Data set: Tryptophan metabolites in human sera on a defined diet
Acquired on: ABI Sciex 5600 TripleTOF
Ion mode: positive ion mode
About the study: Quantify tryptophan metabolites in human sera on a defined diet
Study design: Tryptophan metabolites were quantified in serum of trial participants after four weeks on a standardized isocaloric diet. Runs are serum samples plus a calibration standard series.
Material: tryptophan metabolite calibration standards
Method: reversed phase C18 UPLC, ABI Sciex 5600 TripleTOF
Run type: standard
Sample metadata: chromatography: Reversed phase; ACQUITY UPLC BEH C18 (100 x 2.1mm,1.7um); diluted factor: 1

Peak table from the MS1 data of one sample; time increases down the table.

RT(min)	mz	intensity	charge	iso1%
16.79	377.375	1.7e2	-	-
16.79	84.051	1.4e2	-	-
16.79	249.140	1.2e2	-	-
16.79	302.180	1.1e2	-	-
16.79	186.242	9.4e1	-	-
16.79	293.209	9.3e1	-	-
16.79	161.030	7.3e1	-	-
16.79	113.974	5.0e1	-	-
16.87	383.347	2.1e2	-	-
16.87	237.139	1.6e2	-	-
16.87	156.136	1.5e2	-	-
16.87	473.407	1.5e2	-	-
16.87	218.137	1.4e2	-	-
16.87	265.136	1.3e2	-	-
16.87	112.966	1.3e2	-	-
16.87	213.170	1.1e2	-	-
16.87	123.092	1.1e2	-	-
16.87	257.167	1.1e2	-	-
16.87	102.137	9.7e1	-	-
16.87	211.134	9.6e1	-	-
16.87	56.015	8.9e1	-	-
16.87	113.045	7.7e1	-	-
16.87	174.100	7.2e1	-	-
16.91	295.188	1.8e2	-	-
16.91	365.181	1.8e2	-	-
16.91	367.223	1.3e2	-	-
16.91	138.142	1.2e2	-	-
16.91	170.112	1.1e2	-	-
16.91	117.080	1.0e2	-	-
16.91	166.009	8.7e1	-	-
16.91	111.091	8.3e1	-	-
16.91	457.412	8.2e1	-	-
16.91	351.146	7.6e1	-	-
16.94	227.155	1.0e2	-	-
17.02	395.385	2.2e2	-	-
17.02	386.360	1.7e2	-	-
17.02	331.252	1.5e2	-	-
17.02	269.173	1.2e2	-	-
17.02	123.065	1.1e2	-	-
17.02	229.244	1.0e2	-	-
17.02	163.093	1.0e2	-	-
17.02	229.168	7.7e1	-	-
17.02	197.141	6.5e1	-	-
17.02	195.195	5.9e1	-	-
17.06	301.181	2.4e2	-	-
17.06	341.137	2.3e2	-	-
17.06	226.207	2.2e2	-	-
17.06	235.197	1.9e2	-	-
17.06	193.143	1.8e2	-	-
17.06	220.015	1.8e2	-	-
17.06	239.266	1.6e2	-	-
17.06	444.397	1.6e2	-	-
17.06	257.279	1.4e2	-	-
17.06	255.263	1.3e2	-	-
17.06	211.193	1.3e2	-	-
17.06	314.187	1.3e2	-	-
17.06	465.447	1.3e2	-	-
17.06	309.244	1.3e2	-	-
17.06	245.108	1.2e2	-	-
17.06	222.012	1.2e2	-	-
17.06	258.132	1.1e2	-	-
17.06	223.195	1.1e2	-	-
17.06	200.098	9.2e1	-	-
17.06	239.154	9.0e1	-	-
17.06	229.225	8.1e1	-	-
17.10	393.262	2.0e2	-	-
17.10	420.373	2.0e2	-	-
17.10	475.303	1.7e2	-	-
17.10	242.311	1.4e2	-	-
17.10	321.280	1.1e2	-	-
17.10	277.176	8.1e1	-	-
17.10	269.278	8.1e1	-	-
17.14	327.219	1.3e2	-	-
17.14	169.105	1.0e2	-	-
17.14	155.122	7.7e1	-	-
17.14	61.050	5.3e1	-	-
17.17	367.349	2.4e2	-	-
17.17	429.375	1.9e2	-	-
17.17	121.040	1.9e2	-	-
17.17	419.300	1.5e2	-	-
17.17	351.349	1.4e2	-	-
17.17	342.198	1.4e2	-	-
17.17	227.227	1.3e2	-	-
17.17	381.329	1.2e2	-	-
17.17	349.332	1.0e2	-	-
17.17	309.167	1.0e2	-	-
17.17	405.328	1.0e2	-	-
17.17	352.356	9.6e1	-	-
17.17	185.174	9.0e1	-	-
17.17	168.093	7.6e1	-	-
17.17	383.256	7.4e1	-	-
17.17	245.128	6.9e1	-	-
17.17	123.129	5.6e1	-	-
17.21	390.097	2.3e2	-	-
17.21	55.010	1.7e2	-	-
17.21	241.134	1.0e2	-	-
17.21	199.192	9.7e1	-	-
17.21	433.381	6.9e1	-	-
17.25	313.178	1.9e2	-	-
17.25	365.182	1.8e2	-	-
17.25	313.312	1.8e2	-	-
17.25	375.341	1.4e2	-	-
17.25	355.154	1.3e2	-	-
17.25	223.136	9.5e1	-	-
17.25	195.143	6.9e1	-	-
17.29	327.242	1.1e2	-	-
17.29	372.151	1.1e2	-	-
17.29	309.205	1.1e2	-	-
17.29	288.958	7.8e1	-	-
17.29	59.053	5.6e1	-	-
17.29	323.221	5.5e1	-	-
17.33	240.225	1.0e2	-	-
17.40	209.104	1.2e2	-	-
17.40	163.091	6.5e1	-	-
17.44	261.160	2.0e2	-	-
17.44	327.122	8.7e1	-	-
17.44	102.964	7.5e1	-	-
17.44	169.139	5.4e1	-	-
17.44	137.977	4.2e1	-	-
17.52	292.296	1.7e2	-	-
17.56	428.304	1.4e2	-	-
17.56	285.166	1.1e2	-	-
17.56	249.139	8.7e1	-	-
17.56	147.107	4.5e1	-	-
17.56	140.990	4.3e1	-	-
17.56	83.055	3.8e1	-	-
17.60	235.160	8.4e1	-	-
17.60	329.203	7.7e1	-	-
17.60	201.095	6.6e1	-	-
17.60	159.131	5.1e1	-	-
17.60	83.066	4.0e1	-	-
17.63	125.105	1.1e2	-	-
17.63	233.127	8.3e1	-	-
17.63	191.126	8.1e1	-	-
17.63	80.949	7.2e1	-	-
17.63	147.128	6.1e1	-	-
17.63	122.092	5.6e1	-	-
17.63	61.052	5.0e1	-	-
17.63	161.114	4.9e1	-	-
17.63	89.947	4.4e1	-	-
17.63	95.056	4.3e1	-	-
17.67	171.098	1.1e2	-	-
17.67	155.098	8.5e1	-	-
17.71	325.203	9.5e1	-	-
17.71	353.312	6.8e1	-	-
17.79	70.997	1.4e2	-	-
17.79	193.107	1.1e2	-	-
17.79	56.968	6.0e1	-	-
17.83	215.151	2.4e2	-	-
17.83	90.514	2.3e2	-	-
17.83	323.188	2.3e2	-	-
17.83	188.075	2.2e2	-	-
17.83	416.330	2.2e2	-	-
17.83	341.136	1.9e2	-	-
17.83	138.992	1.9e2	-	-
17.83	373.322	1.9e2	-	-
17.83	442.357	1.8e2	-	-
17.83	213.171	1.8e2	-	-
17.83	371.276	1.6e2	-	-
17.83	177.183	1.6e2	-	-
17.83	215.115	1.5e2	-	-
17.83	178.142	1.4e2	-	-
17.83	122.975	1.3e2	-	-
17.83	138.142	1.3e2	-	-
17.83	172.117	1.3e2	-	-
17.83	231.148	1.2e2	-	-
17.83	243.913	1.2e2	-	-
17.83	151.127	1.2e2	-	-
17.83	105.963	1.1e2	-	-
17.83	207.197	1.0e2	-	-
17.83	204.162	9.6e1	-	-
17.83	167.126	9.6e1	-	-
17.83	185.112	9.5e1	-	-
17.83	93.077	9.4e1	-	-
17.83	141.107	9.3e1	-	-
17.83	135.940	9.1e1	-	-
17.83	163.128	9.0e1	-	-
17.83	283.147	8.5e1	-	-
17.83	239.156	8.4e1	-	-
17.83	135.092	7.3e1	-	-
17.83	337.202	7.1e1	-	-
17.83	113.974	7.1e1	-	-
17.83	127.977	7.0e1	-	-
17.83	319.266	6.9e1	-	-
17.83	151.091	6.7e1	-	-
17.86	199.117	2.4e2	-	-
17.86	315.216	2.3e2	-	-
17.86	96.969	2.2e2	-	-
17.86	367.349	1.9e2	-	-
17.86	128.971	1.8e2	-	-
17.86	185.136	1.6e2	-	-
17.86	164.161	1.6e2	-	-
17.86	103.965	1.6e2	-	-
17.86	92.045	1.6e2	-	-
17.86	273.200	1.6e2	-	-
17.86	109.111	1.6e2	-	-
17.86	157.100	1.5e2	-	-
17.86	218.136	1.4e2	-	-
17.86	128.044	1.4e2	-	-
17.86	51.013	1.4e2	-	-
17.86	101.973	1.3e2	-	-
17.86	88.119	1.3e2	-	-
17.86	123.093	1.3e2	-	-
17.86	257.278	1.3e2	-	-
17.86	429.375	1.3e2	-	-
17.86	221.178	1.3e2	-	-
17.86	283.297	1.2e2	-	-
17.86	95.093	1.1e2	-	-
17.86	61.011	1.1e2	-	-
17.86	107.095	1.0e2	-	-
17.86	183.124	1.0e2	-	-
17.86	153.143	1.0e2	-	-
17.86	79.809	9.9e1	-	-
17.86	111.091	9.9e1	-	-
17.86	79.027	9.7e1	-	-
17.86	241.133	9.7e1	-	-
17.86	149.109	9.6e1	-	-
17.86	125.117	9.3e1	-	-
17.86	177.074	9.2e1	-	-
17.86	85.001	9.2e1	-	-
17.86	81.076	9.1e1	-	-
17.86	271.296	9.1e1	-	-
17.86	113.044	9.0e1	-	-
17.86	166.008	9.0e1	-	-
17.86	171.164	8.6e1	-	-
17.86	102.137	8.5e1	-	-
17.86	84.952	8.2e1	-	-
17.86	129.079	8.1e1	-	-
17.86	251.119	8.1e1	-	-
17.86	87.943	6.9e1	-	-
17.86	375.335	6.7e1	-	-
17.86	100.085	6.6e1	-	-
17.86	78.040	6.6e1	-	-
17.86	64.010	5.2e1	-	-
17.86	57.938	4.7e1	-	-
17.94	136.076	2.3e2	-	-
17.94	371.364	2.1e2	-	-
17.94	251.210	2.0e2	-	-
17.94	283.210	1.8e2	-	-
17.94	301.181	1.7e2	-	-
17.94	393.263	1.7e2	-	-
17.94	237.139	1.7e2	-	-
17.94	94.073	1.6e2	-	-
17.94	156.137	1.2e2	-	-
17.94	285.168	1.2e2	-	-
17.94	351.349	1.1e2	-	-
17.94	163.093	1.1e2	-	-
17.94	301.111	1.0e2	-	-
17.94	311.219	1.0e2	-	-
17.94	249.141	9.9e1	-	-
17.94	194.141	9.5e1	-	-
17.94	457.343	9.0e1	-	-
17.94	131.130	8.9e1	-	-
17.94	97.073	8.6e1	-	-
17.94	101.070	8.4e1	-	-
17.94	193.180	8.3e1	-	-
17.94	165.107	8.1e1	-	-
17.94	425.277	8.1e1	-	-
17.94	141.998	8.0e1	-	-
17.94	168.090	7.7e1	-	-
17.94	111.054	7.6e1	-	-
17.94	386.361	7.3e1	-	-
17.94	237.249	6.7e1	-	-
17.94	409.276	6.7e1	-	-
17.94	133.943	6.7e1	-	-
17.94	66.038	6.4e1	-	-
17.94	127.123	5.6e1	-	-
18.02	234.120	2.2e2	-	-
18.02	226.978	1.9e2	-	-
18.02	327.243	1.8e2	-	-
18.02	167.052	1.6e2	-	-
18.02	242.313	1.6e2	-	-
18.02	369.236	1.5e2	-	-
18.02	267.154	1.3e2	-	-
18.02	325.311	1.3e2	-	-
18.02	332.157	1.2e2	-	-
18.02	235.159	1.2e2	-	-
18.02	381.239	1.0e2	-	-
18.02	350.298	9.6e1	-	-
18.02	339.386	9.4e1	-	-
18.02	288.959	8.8e1	-	-
18.02	227.230	8.6e1	-	-
18.02	123.129	6.3e1	-	-
18.02	183.120	5.7e1	-	-
18.09	385.359	2.4e2	-	-
18.09	295.188	2.2e2	-	-
18.09	275.197	1.9e2	-	-
18.09	311.187	1.9e2	-	-
18.09	253.136	1.3e2	-	-
18.09	221.142	1.1e2	-	-
18.09	385.234	1.1e2	-	-
18.09	225.141	1.1e2	-	-
18.09	235.234	1.0e2	-	-
18.09	283.149	9.3e1	-	-
18.09	153.070	7.7e1	-	-
18.09	269.210	6.8e1	-	-
18.09	253.244	6.3e1	-	-
18.13	369.344	1.7e2	-	-
18.13	306.199	1.3e2	-	-
18.13	351.222	1.0e2	-	-
18.13	211.138	9.6e1	-	-
18.13	139.054	9.2e1	-	-
18.13	235.125	7.7e1	-	-
18.17	193.181	7.8e1	-	-
18.17	181.142	7.4e1	-	-
18.17	413.377	7.2e1	-	-
18.21	213.134	1.4e2	-	-
18.21	309.210	8.3e1	-	-
18.21	267.226	6.0e1	-	-
18.21	198.097	5.4e1	-	-
18.29	54.037	1.5e2	-	-
18.29	91.513	1.2e2	-	-
18.29	171.100	1.1e2	-	-
18.29	174.099	9.7e1	-	-
18.29	178.142	7.8e1	-	-
18.29	325.204	7.7e1	-	-
18.29	367.221	7.2e1	-	-
18.29	91.020	6.4e1	-	-
18.29	116.155	4.5e1	-	-
18.32	139.125	2.0e2	-	-
18.32	341.135	1.7e2	-	-
18.32	268.136	1.7e2	-	-
18.32	220.206	1.5e2	-	-
18.32	229.244	1.5e2	-	-
18.32	365.185	1.4e2	-	-
18.32	301.177	1.3e2	-	-
18.32	213.172	1.2e2	-	-
18.32	317.150	1.2e2	-	-
18.32	233.107	1.1e2	-	-
18.32	241.135	1.0e2	-	-
18.32	327.122	1.0e2	-	-
18.32	211.119	9.9e1	-	-
18.32	237.174	9.8e1	-	-
18.32	337.209	9.4e1	-	-
18.32	166.009	9.0e1	-	-
18.32	149.110	8.3e1	-	-
18.32	147.106	8.0e1	-	-
18.32	109.074	5.9e1	-	-
18.32	102.964	5.4e1	-	-
18.32	138.114	5.4e1	-	-
18.36	67.046	6.6e1	-	-
18.36	186.241	5.5e1	-	-
18.36	100.085	4.2e1	-	-
18.40	197.103	1.6e2	-	-
18.40	309.169	9.7e1	-	-
18.40	143.006	5.8e1	-	-
18.52	251.158	1.2e2	-	-
18.52	268.141	1.1e2	-	-
18.52	161.115	9.2e1	-	-
18.52	193.106	8.2e1	-	-
18.52	207.124	8.1e1	-	-
18.52	213.169	6.0e1	-	-
18.52	127.974	5.8e1	-	-
18.55	313.183	1.7e2	-	-
18.55	255.227	1.6e2	-	-
18.55	357.194	1.5e2	-	-
18.55	113.143	1.2e2	-	-
18.55	393.258	1.2e2	-	-
18.55	323.187	1.2e2	-	-
18.55	165.108	1.1e2	-	-
18.55	153.144	9.8e1	-	-
18.55	229.170	9.7e1	-	-
18.55	293.245	9.1e1	-	-
18.55	153.107	9.1e1	-	-
18.55	171.165	7.1e1	-	-
18.55	152.086	6.3e1	-	-
18.55	204.165	6.3e1	-	-
18.55	95.058	5.9e1	-	-
18.55	97.109	4.3e1	-	-
18.59	261.162	2.2e2	-	-
18.59	181.105	1.4e2	-	-
18.59	211.195	1.1e2	-	-
18.59	280.195	9.1e1	-	-
18.59	369.242	8.6e1	-	-
18.59	197.137	7.9e1	-	-
18.59	176.163	7.6e1	-	-
18.59	157.139	6.3e1	-	-
18.59	119.097	6.2e1	-	-
18.59	207.197	5.9e1	-	-
18.59	135.130	4.5e1	-	-
18.63	300.183	1.9e2	-	-
18.63	218.133	1.2e2	-	-
18.63	245.108	1.1e2	-	-
18.63	191.128	1.1e2	-	-
18.67	213.137	1.5e2	-	-
18.67	341.139	1.5e2	-	-
18.67	258.129	1.0e2	-	-
18.67	251.215	7.4e1	-	-
18.67	129.082	7.3e1	-	-
18.67	127.090	6.4e1	-	-
18.67	137.129	4.8e1	-	-
18.71	229.229	1.0e2	-	-
18.71	265.215	7.5e1	-	-
18.75	223.089	5.9e1	-	-
18.82	80.951	5.3e1	-	-
18.86	351.222	1.5e2	-	-
18.86	279.155	1.3e2	-	-
18.86	109.075	1.1e2	-	-
18.86	184.910	1.0e2	-	-
18.86	237.176	8.6e1	-	-
